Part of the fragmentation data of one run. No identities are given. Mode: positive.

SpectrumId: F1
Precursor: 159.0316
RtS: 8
productMz: [54.9843,56.9638,71.9488,98.9700]
intensity: [111,79,113,999]

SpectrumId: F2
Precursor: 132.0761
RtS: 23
productMz: [62.9251,69.0732,86.0923,90.0503,90.9737,103.9503]
intensity: [193,43,638,999,66,106]

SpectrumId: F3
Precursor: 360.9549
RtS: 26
productMz: [120.9816,136.9790,278.9579,360.9586]
intensity: [30,130,680,999]

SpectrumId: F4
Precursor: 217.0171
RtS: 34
productMz: [55.0567,83.0499,98.9757,101.0593,111.0439,113.0582,115.9638,127.0756,133.9739,155.0701,157.0173,157.9760,158.0126,173.0805,175.9846,199.0992,217.0174]
intensity: [45,54,157,14,115,12,32,13,66,280,23,32,49,245,82,22,999]

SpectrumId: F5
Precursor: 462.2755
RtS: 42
productMz: [108.0908,119.0858,120.0887,121.0936,135.0804,136.0842,137.0906,282.1383,283.1397,341.0122,415.2079,416.2130,417.2161,417.2435,445.1171,462.2733]
intensity: [19,233,112,54,60,40,19,38,53,26,53,67,423,24,23,999]

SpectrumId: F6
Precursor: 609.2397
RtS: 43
productMz: [116.9665,195.0352,609.2368]
intensity: [106,999,442]

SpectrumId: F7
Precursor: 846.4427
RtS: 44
productMz: [119.0858,281.1394,415.2105,432.2354,846.4355]
intensity: [93,50,999,511,178]

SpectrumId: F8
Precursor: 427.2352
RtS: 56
productMz: [59.0627,101.0583,102.0649,234.9267,262.8991,262.9872,306.9762,410.2875,427.2405]
intensity: [274,61,82,125,33,66,178,495,999]

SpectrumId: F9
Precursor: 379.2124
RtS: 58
productMz: [55.0572,135.1178,149.0230,154.9278,172.9434,196.9440,214.9510,232.9611,232.9751,233.1858,251.1979,256.9670,257.0044,258.9407,258.9648,272.9918,274.9857,308.2209,319.0167,326.2257,326.2386,326.2471,362.2549,362.2624]
intensity: [40,94,463,67,249,114,999,41,83,124,86,130,87,203,392,45,180,333,145,245,318,98,412,361]

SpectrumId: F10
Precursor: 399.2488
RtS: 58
productMz: [59.0634,119.0795,174.9360,190.9118,199.0674,199.0735,256.9683,274.9786,278.9356,279.0629,285.8893,296.2920,299.1545,299.1687,312.9156,338.9387,338.9528,338.9769,343.1273,353.9230,356.9802,381.3151,399.2447]
intensity: [66,35,57,45,99,71,425,178,30,72,48,74,87,158,57,40,158,195,216,61,68,105,999]

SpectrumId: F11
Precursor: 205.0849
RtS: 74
productMz: [56.9660,63.9313,74.9409,84.9959,85.0008,103.0055,104.9559,105.0679,117.0621,122.9366,128.0637,144.0554,145.0068,145.0510,150.9450,159.0221,163.9674,164.0004,188.0947,188.1063,190.1432]
intensity: [181,144,52,277,166,579,369,123,130,133,272,288,361,361,295,76,999,346,82,82,331]

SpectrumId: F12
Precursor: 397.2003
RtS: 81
productMz: [55.0583,59.0625,98.9753,101.0579,107.0867,119.0848,133.0649,135.0792,149.0224,150.0265,199.1154,207.1046,216.9500,216.9711,256.9651,262.1532,263.1269,274.9742,276.9337,277.0269,338.9664,380.2125,397.2005]
intensity: [41,42,60,44,63,156,102,237,484,270,62,190,284,49,768,116,259,219,147,128,61,365,999]

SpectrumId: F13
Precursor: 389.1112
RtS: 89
productMz: [116.9678,134.9776,195.0356,207.0324,223.0624,281.0504,371.0550]
intensity: [312,52,999,55,70,48,202]

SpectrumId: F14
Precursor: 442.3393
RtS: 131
productMz: [59.0504,59.0622,117.0935,175.1329,217.9303,233.1816,234.9287,276.9457,277.9367,337.9776,356.9829,357.1762,382.0416,382.1892,383.3117,384.3256,407.3105,425.2576,425.3090,425.3332,442.3342]
intensity: [85,39,113,126,51,58,39,79,63,35,36,48,74,111,37,37,77,78,777,202,999]

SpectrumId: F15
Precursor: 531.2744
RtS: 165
productMz: [119.0861,133.0669,263.1284,307.1134,337.1146,397.1991,411.1948,450.9834,531.2698]
intensity: [564,136,312,112,79,128,145,23,999]

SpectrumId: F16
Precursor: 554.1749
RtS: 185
productMz: [207.0344,223.0631,266.9978,281.0518,297.0810,341.0142,355.0706,371.1012,519.1422,537.1434,554.1760]
intensity: [78,210,169,200,65,42,686,999,47,99,186]

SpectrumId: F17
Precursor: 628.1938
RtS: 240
productMz: [207.0309,223.0632,266.9991,281.0507,297.0814,341.0169,355.0699,371.1013,429.0893,445.1205,593.1582,611.1639,628.1967]
intensity: [60,214,170,217,76,168,914,999,144,286,62,41,505]

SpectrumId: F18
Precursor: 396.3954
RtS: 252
productMz: [59.0627,71.0875,101.0602,113.1326,149.0233,249.0770,261.1461,379.2107,396.3939]
intensity: [999,47,129,43,710,76,83,323,417]

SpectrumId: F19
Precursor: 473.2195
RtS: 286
productMz: [147.0198,195.0361,229.0027,279.0934,305.0336,361.0984,417.1577,473.2223]
intensity: [89,129,45,92,54,86,999,469]

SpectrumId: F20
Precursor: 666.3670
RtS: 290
productMz: [509.1866,565.2509,621.3094,666.3683]
intensity: [101,76,953,999]

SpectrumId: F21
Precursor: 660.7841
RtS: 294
productMz: [185.1492,660.7860]
intensity: [106,999]

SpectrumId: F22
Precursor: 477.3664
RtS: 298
productMz: [59.0627,160.9940,195.0378,234.8898,268.9646,294.9029,294.9162,335.1799,355.1189,363.3176,416.9741,417.0027,442.3214,459.3241,460.2847,477.3659]
intensity: [513,27,270,66,35,28,37,59,61,82,66,33,170,23,196,999]

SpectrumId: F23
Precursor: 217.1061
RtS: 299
productMz: [55.0572,72.9584,83.0498,89.0681,98.9704,98.9795,101.0585,111.0414,115.9678,116.9477,127.0839,129.0528,130.9101,133.9715,143.9704,144.9594,155.0679,157.9784,158.0174,173.0773,173.0865,175.9852,199.0974,200.1024,217.1038]
intensity: [80,32,154,54,32,22,32,182,147,51,121,22,43,77,23,23,400,60,80,194,113,206,121,54,999]

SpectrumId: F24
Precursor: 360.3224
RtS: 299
productMz: [105.0318,145.0544,163.0747,214.9530,324.2208,343.1060,343.1487,360.3237]
intensity: [81,25,429,29,54,20,118,999]

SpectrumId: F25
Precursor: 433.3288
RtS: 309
productMz: [57.0729,71.0872,85.1033,89.0603,116.9702,119.0827,127.1468,133.0896,136.0797,141.1685,149.0240,167.0416,195.0341,217.0186,239.0873,239.1032,245.2468,275.1668,289.1825,293.0071,319.2943,345.0596,350.9637,371.0221,398.2811,416.2142,416.2751,433.3262]
intensity: [134,118,207,47,81,150,77,43,44,107,308,32,274,129,173,87,59,176,170,107,22,46,70,72,100,407,51,999]

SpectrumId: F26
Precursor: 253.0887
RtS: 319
productMz: [59.0620,116.9678,134.9774,195.0352,253.0879]
intensity: [400,559,47,999,110]

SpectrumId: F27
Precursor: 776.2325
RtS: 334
productMz: [207.0325,223.0638,266.9999,281.0525,297.0851,299.0692,341.0178,355.0703,359.0242,371.1010,389.1177,415.0336,429.0895,445.1221,503.1037,519.1360,725.1722,741.1891,776.2316]
intensity: [17,57,67,141,49,19,139,422,27,390,28,40,244,221,132,34,31,145,999]

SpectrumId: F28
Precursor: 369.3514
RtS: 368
productMz: [57.0773,59.0615,101.0593,135.1155,137.1343,147.1136,157.0290,159.1157,161.1311,195.0338,201.1638,207.9041,217.1998,219.2095,231.2057,259.2330,259.2493,267.9799,309.0070,310.9783,324.3275,352.2390]
intensity: [50,51,185,214,52,303,55,56,196,215,63,286,97,109,67,106,177,247,736,117,999,303]

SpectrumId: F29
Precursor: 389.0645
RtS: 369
productMz: [116.9676,195.0360,371.0541,389.0661]
intensity: [311,999,201,78]

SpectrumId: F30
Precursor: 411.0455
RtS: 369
productMz: [195.0349,217.0172,411.0462]
intensity: [101,999,186]

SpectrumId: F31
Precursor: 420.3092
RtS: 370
productMz: [59.0625,71.0889,111.0102,129.0184,139.0020,149.0204,157.0129,185.0807,195.0323,213.0711,213.0814,217.0342,255.9816,259.1551,268.9750,269.1336,273.0891,281.0204,313.0077,316.0029,325.0424,329.1601,337.0760,360.0549,361.2215,367.3334,375.2776,403.1487,403.2338,420.3052]
intensity: [168,44,80,483,221,181,350,567,85,48,51,267,98,421,43,100,191,44,239,78,488,879,64,66,340,151,51,145,999,850]

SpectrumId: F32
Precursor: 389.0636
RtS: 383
productMz: [116.9678,195.0360,371.0549,389.0664]
intensity: [302,999,195,64]

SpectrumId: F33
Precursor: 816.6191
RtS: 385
productMz: [184.0732,758.5693,816.6191]
intensity: [123,999,151]

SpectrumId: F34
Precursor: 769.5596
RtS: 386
productMz: [184.0734,579.5475,580.5396,597.4830,721.4642,721.4857,752.5837,758.5690,759.5981,761.5948,769.5510]
intensity: [323,50,383,223,61,85,65,999,41,41,230]

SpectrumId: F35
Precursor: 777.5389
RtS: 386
productMz: [184.0748,372.1082,443.2524,478.3278,502.3337,575.5081,649.4319,737.4734,758.5573,777.5458]
intensity: [25,85,23,210,205,131,92,20,172,999]

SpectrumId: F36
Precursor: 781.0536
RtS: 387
productMz: [146.9820,575.5027,576.5085,597.4831,598.4885,721.4775,721.5236,722.4818,758.5716,781.0549]
intensity: [131,250,65,832,195,999,46,284,62,147]

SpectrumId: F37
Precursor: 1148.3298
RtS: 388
productMz: [184.0738,758.5455,758.5677,758.5945,780.5310,780.5643,781.5427,1148.3284]
intensity: [71,377,130,130,44,999,44,89]

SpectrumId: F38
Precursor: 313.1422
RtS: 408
productMz: [59.0636,65.0404,91.0556,119.0913,149.0235,205.0903,296.1792]
intensity: [78,54,999,74,622,193,87]

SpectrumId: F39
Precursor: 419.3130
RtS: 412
productMz: [57.0719,59.0629,71.0925,85.1020,127.1498,149.0229,183.1894,275.1619,293.1718,298.9384,314.9903,316.9768,359.0069,384.2625,384.3109,384.3441,402.3393]
intensity: [103,78,146,118,89,999,46,343,73,78,256,81,64,67,89,89,91]

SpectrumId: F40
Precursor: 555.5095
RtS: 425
productMz: [59.0613,355.0707,495.3570,497.3678,497.3872,555.5027]
intensity: [455,41,146,98,326,999]

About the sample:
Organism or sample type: Homo sapiens
Material: serum
Treatment: before aromatase inhibitor therapy
Method: positive mode
Clinical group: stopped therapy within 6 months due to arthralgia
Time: baseline
Project: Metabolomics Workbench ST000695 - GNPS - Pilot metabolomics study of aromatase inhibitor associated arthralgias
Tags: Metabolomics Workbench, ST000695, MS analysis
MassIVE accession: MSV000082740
